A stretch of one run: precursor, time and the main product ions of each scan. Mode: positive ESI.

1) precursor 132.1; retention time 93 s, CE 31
DOMINANT [above 50% of base peak]: [86.1]

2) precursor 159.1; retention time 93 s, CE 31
DOMINANT [above 50% of base peak]: [99.1, 100.1]
INTERMEDIATE [10-50%]: [141.1]
MINOR [below 10%]: [117.1]

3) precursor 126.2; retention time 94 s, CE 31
DOMINANT [above 50% of base peak]: [109.2]

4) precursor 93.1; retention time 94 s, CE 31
DOMINANT [above 50% of base peak]: [75.1]
INTERMEDIATE [10-50%]: [57.2]

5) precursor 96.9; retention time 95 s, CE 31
DOMINANT [above 50% of base peak]: [69.2, 79.2]
INTERMEDIATE [10-50%]: [55.2, 67.1, 68.5]
MINOR [below 10%]: [97.0]

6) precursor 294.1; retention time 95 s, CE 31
DOMINANT [above 50% of base peak]: [276.1]

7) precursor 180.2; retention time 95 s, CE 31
DOMINANT [above 50% of base peak]: [137.1]
INTERMEDIATE [10-50%]: [110.2, 133.1, 134.1, 135.1, 162.1, 163.1, 180.1]
MINOR [below 10%]: [138.1, 149.2, 165.1]

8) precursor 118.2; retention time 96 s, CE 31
DOMINANT [above 50% of base peak]: [72.1]

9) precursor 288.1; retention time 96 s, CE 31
DOMINANT [above 50% of base peak]: [270.1]

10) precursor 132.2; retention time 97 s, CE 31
DOMINANT [above 50% of base peak]: [86.1]

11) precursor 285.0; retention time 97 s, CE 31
DOMINANT [above 50% of base peak]: [153.0]

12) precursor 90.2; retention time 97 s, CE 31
DOMINANT [above 50% of base peak]: [62.0, 72.1]
INTERMEDIATE [10-50%]: [61.1]
MINOR [below 10%]: [73.1]

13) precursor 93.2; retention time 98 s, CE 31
DOMINANT [above 50% of base peak]: [75.1]
INTERMEDIATE [10-50%]: [57.1]

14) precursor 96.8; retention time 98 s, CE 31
DOMINANT [above 50% of base peak]: [69.1, 79.1]
INTERMEDIATE [10-50%]: [55.1]
MINOR [below 10%]: [97.0]

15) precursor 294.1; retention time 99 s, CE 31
DOMINANT [above 50% of base peak]: [276.1]

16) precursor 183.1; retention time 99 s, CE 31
DOMINANT [above 50% of base peak]: [155.1]
INTERMEDIATE [10-50%]: [135.2, 136.1, 164.1, 165.1]
MINOR [below 10%]: [126.2, 134.1, 137.1, 154.3, 156.1]

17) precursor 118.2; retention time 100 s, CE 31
DOMINANT [above 50% of base peak]: [72.1]

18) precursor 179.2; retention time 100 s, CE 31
DOMINANT [above 50% of base peak]: [162.1]
INTERMEDIATE [10-50%]: [133.2, 151.1, 163.2, 179.1]
MINOR [below 10%]: [132.4, 147.1, 150.0, 160.1, 161.2]

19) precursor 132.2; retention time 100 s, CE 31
DOMINANT [above 50% of base peak]: [86.1]

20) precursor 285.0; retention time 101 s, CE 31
DOMINANT [above 50% of base peak]: [153.0]

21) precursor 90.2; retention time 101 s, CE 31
DOMINANT [above 50% of base peak]: [61.8, 72.1]

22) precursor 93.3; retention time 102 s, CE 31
DOMINANT [above 50% of base peak]: [75.1]
INTERMEDIATE [10-50%]: [57.1]

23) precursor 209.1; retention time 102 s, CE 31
DOMINANT [above 50% of base peak]: [192.0]

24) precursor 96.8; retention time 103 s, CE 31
DOMINANT [above 50% of base peak]: [69.1]
INTERMEDIATE [10-50%]: [55.3, 79.2]
MINOR [below 10%]: [68.1]

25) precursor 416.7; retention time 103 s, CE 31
DOMINANT [above 50% of base peak]: [209.1]
INTERMEDIATE [10-50%]: [192.1]

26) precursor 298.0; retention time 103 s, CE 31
DOMINANT [above 50% of base peak]: [152.2]

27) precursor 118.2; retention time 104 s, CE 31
DOMINANT [above 50% of base peak]: [72.1]

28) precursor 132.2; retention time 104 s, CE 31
DOMINANT [above 50% of base peak]: [86.1]

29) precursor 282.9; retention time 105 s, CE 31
DOMINANT [above 50% of base peak]: [137.1]

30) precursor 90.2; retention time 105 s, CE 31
DOMINANT [above 50% of base peak]: [62.1, 72.0]
INTERMEDIATE [10-50%]: [61.3]

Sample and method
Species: Rattus norvegicus
MS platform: Thermo Q Exactive Orbitrap
This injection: method: positive mode, reversed phase C18-PFP; material: brain tissue; chromatography: Reversed phase; ACE Excel 2 C18-PFP (100 x 2.1mm, 2um)
Project: Cocaine administration and withdrawal
